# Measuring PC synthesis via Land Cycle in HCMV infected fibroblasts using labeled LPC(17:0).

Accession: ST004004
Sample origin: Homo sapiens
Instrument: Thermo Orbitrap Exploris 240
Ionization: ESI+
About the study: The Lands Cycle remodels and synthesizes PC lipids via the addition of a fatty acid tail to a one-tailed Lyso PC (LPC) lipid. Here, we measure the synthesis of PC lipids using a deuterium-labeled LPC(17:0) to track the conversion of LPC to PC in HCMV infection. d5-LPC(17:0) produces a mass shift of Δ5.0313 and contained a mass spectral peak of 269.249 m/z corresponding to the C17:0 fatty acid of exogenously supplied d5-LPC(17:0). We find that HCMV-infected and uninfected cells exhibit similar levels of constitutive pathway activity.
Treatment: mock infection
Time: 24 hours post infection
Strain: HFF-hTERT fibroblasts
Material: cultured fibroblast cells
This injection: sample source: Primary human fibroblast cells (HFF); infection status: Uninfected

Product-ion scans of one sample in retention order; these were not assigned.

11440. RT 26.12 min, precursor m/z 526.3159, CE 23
m/z,intensity
57.8463,0.890
73.4556,0.868
95.3124,0.979
101.4474,0.914
109.9067,1.000
119.7716,0.834
169.6112,0.852

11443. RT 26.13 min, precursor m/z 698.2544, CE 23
m/z,intensity
88.9782,0.342
89.0666,0.209
103.1298,0.212
228.9658,1.000
239.0962,0.241
295.1039,0.266
369.1225,0.376
411.1720,0.212
587.8607,0.196

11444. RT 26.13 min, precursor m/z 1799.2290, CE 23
m/z,intensity
202.0892,1.000
237.5749,0.811
239.7981,0.579
271.6115,0.699
332.9121,0.786
375.9125,0.708
558.3820,0.635
592.1451,0.691
1248.2119,0.725
1500.5363,0.742
1660.3802,0.757

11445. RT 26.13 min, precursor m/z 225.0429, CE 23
m/z,intensity
89.0670,0.154
98.8547,0.212
139.8151,0.161
178.2104,0.164
225.0425,1.000

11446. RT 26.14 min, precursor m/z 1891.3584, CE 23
m/z,intensity
166.1694,0.764
175.2777,0.754
182.0346,0.718
192.4134,0.797
280.9065,0.823
448.7397,0.939
503.1258,0.979
807.0287,0.864
1000.0652,0.840
1131.9579,1.000
1240.7806,0.918
1513.3320,0.875
1683.9803,0.898

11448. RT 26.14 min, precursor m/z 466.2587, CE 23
m/z,intensity
70.0289,0.993
351.0476,1.000
363.7777,0.895
434.1546,0.971

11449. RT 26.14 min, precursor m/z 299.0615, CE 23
m/z,intensity
163.8983,0.564
185.2142,0.590
225.1263,1.000
278.0078,0.503
282.3484,0.623
299.0616,0.793

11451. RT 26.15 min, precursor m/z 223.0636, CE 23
m/z,intensity
179.8098,0.201
223.0637,1.000

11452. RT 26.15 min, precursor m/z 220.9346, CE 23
m/z,intensity
50.0673,0.211
90.9767,0.918
175.0936,0.242
202.0779,1.000
213.9336,0.265

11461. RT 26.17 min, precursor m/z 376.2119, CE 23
m/z,intensity
81.9207,0.173
87.9685,0.182
88.9781,0.191
174.0626,0.153
179.8428,0.154
202.0777,1.000
271.1046,0.172
329.8248,0.157
336.8759,0.162

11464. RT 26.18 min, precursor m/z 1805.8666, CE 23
m/z,intensity
189.9367,0.144
202.0779,1.000
203.0838,0.162
228.9628,0.170
292.8796,0.191
294.0486,0.218
448.2417,0.178
508.4944,0.150
579.2956,0.185
741.0981,0.143
922.9857,0.229
1161.2462,0.147
1288.3208,0.171
1386.8794,0.151
1419.7936,0.152

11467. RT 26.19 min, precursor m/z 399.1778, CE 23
m/z,intensity
56.0522,0.024
105.8754,0.023
120.0303,0.021
199.8220,0.022
202.0775,0.147
309.9853,0.020
329.8363,0.023
399.1778,1.000

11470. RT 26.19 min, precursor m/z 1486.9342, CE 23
m/z,intensity
202.0776,1.000
203.0841,0.206
234.0737,0.211
259.7521,0.226
498.9245,0.205
516.0115,0.238
608.4128,0.225
661.3906,0.233
911.6682,0.244
937.2269,0.214
1461.2211,0.268

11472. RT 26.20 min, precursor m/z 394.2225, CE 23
m/z,intensity
130.0768,0.997
132.8689,0.873
253.1809,0.964
277.1829,1.000

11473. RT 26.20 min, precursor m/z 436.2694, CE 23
m/z,intensity
59.9364,0.809
60.9351,0.985
169.1356,1.000
182.1906,0.969
232.8681,0.935
403.1733,0.938

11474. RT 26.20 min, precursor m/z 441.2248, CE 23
m/z,intensity
57.9417,0.028
79.9586,0.031
83.0848,0.029
107.9005,0.034
111.8708,0.037
184.1254,0.034
228.9722,0.093
247.3136,0.032
250.9037,0.032
261.7162,0.032
330.9207,0.031
333.3054,0.033
348.9711,0.032
401.7735,0.034
441.2242,1.000

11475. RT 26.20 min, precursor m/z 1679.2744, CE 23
m/z,intensity
168.3873,0.846
371.9783,0.936
519.4052,0.826
1162.4615,0.773
1626.1768,1.000

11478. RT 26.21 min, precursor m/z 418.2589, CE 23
m/z,intensity
77.0318,0.806
88.9782,1.000
111.9403,0.760
159.8213,0.815
209.0591,0.964
292.3185,0.812
305.0932,0.912
374.1017,0.870

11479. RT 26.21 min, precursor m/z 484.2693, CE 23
m/z,intensity
71.3603,0.213
110.6702,0.226
129.3589,0.254
302.6936,0.279
484.2756,1.000

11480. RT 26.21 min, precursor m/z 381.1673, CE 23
m/z,intensity
161.0929,0.055
206.2472,0.054
228.9665,0.061
283.7245,0.058
358.8667,0.051
381.1671,1.000

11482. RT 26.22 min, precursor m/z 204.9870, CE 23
m/z,intensity
82.0107,0.122
88.9783,0.312
149.1230,0.099
204.9871,1.000

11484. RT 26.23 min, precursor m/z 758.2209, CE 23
m/z,intensity
94.0507,0.051
149.0452,0.169
167.0553,0.064
174.8723,0.050
221.0842,0.123
223.7776,0.049
225.0427,0.118
228.9604,0.055
239.0951,0.181
276.3040,0.044
281.0502,0.229
295.1027,0.074
299.0616,1.000
312.0529,0.045
313.1923,0.046
341.0199,0.084
355.0699,0.372
359.0288,0.326
415.0371,0.410
429.0885,0.576
503.1075,0.434
607.5225,0.048
648.3127,0.049
754.1302,0.049
758.2260,0.091

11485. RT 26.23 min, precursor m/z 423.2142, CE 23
m/z,intensity
77.9817,0.048
96.0592,0.051
228.9611,0.095
228.9740,0.084
341.8918,0.058
423.2144,1.000

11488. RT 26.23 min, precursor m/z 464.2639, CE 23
m/z,intensity
77.9665,0.391
88.9780,0.459
109.0051,0.444
202.0895,1.000
309.8735,0.452
358.8214,0.411

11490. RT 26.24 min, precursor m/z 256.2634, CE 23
m/z,intensity
256.2634,1.000

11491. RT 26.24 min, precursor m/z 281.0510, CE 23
m/z,intensity
228.9701,0.379
281.0515,1.000

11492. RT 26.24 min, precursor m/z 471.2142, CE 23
m/z,intensity
86.8909,0.103
288.8036,0.115
401.4643,0.128
471.2142,1.000

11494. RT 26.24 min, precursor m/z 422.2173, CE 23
m/z,intensity
78.0468,1.000
88.9780,0.995
174.8151,0.955
285.3405,0.902
328.1125,0.908

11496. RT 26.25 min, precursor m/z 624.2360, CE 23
m/z,intensity
196.9888,0.845
228.9583,0.847
263.0800,0.814
303.0015,0.932
410.3895,0.749
420.1766,0.965
451.4326,0.961
555.8903,1.000

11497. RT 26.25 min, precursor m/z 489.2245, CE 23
m/z,intensity
104.9932,0.049
193.8412,0.045
265.3125,0.053
277.7348,0.049
489.2254,1.000

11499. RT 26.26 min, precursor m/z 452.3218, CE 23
m/z,intensity
52.3966,0.205
59.0872,0.239
64.5530,0.223
100.1554,0.256
104.1608,0.229
105.4014,0.210
128.5419,0.204
189.5826,0.253
202.0894,0.359
228.9684,1.000
238.3431,0.230

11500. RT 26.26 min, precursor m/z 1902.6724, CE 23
m/z,intensity
167.8757,0.818
188.1798,0.822
243.2360,0.798
309.7136,0.729
330.4982,0.676
466.7939,0.876
832.7114,0.857
899.2475,0.793
1801.4651,0.833
1890.7562,1.000

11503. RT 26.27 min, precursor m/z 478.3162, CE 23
m/z,intensity
60.9585,0.544
177.9893,0.499
202.0894,1.000
228.9686,0.698
248.2401,0.592
388.3486,0.545
438.0854,0.555

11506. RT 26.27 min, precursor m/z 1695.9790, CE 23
m/z,intensity
220.5483,0.847
1553.3694,0.907
1655.4232,1.000

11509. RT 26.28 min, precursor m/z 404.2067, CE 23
m/z,intensity
91.9748,0.451
97.9991,0.524
122.9440,0.504
143.1137,0.505
202.0894,1.000
220.0581,0.419
228.9652,0.669
294.1303,0.435
346.1433,0.438

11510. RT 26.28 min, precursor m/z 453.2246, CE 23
m/z,intensity
94.0027,0.195
113.0940,0.210
163.9666,0.202
191.2268,0.182
453.2229,1.000

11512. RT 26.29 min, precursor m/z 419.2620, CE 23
m/z,intensity
88.9785,1.000
267.8033,0.777
334.3802,0.982
347.7553,0.927

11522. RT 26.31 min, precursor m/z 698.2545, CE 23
m/z,intensity
88.9780,1.000
142.9272,0.620
217.9549,0.656
228.9597,0.762
295.1042,0.935
369.1235,0.987
551.8808,0.621
553.6121,0.764

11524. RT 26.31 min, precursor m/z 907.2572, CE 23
m/z,intensity
122.1126,0.501
123.8938,0.524
143.1430,0.517
202.0892,1.000
223.8582,0.618
436.1433,0.599
812.5047,0.616

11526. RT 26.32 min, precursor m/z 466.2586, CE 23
m/z,intensity
56.9364,0.749
58.9896,1.000
82.9850,0.850
207.1862,0.824
223.1369,0.781
314.0873,0.897
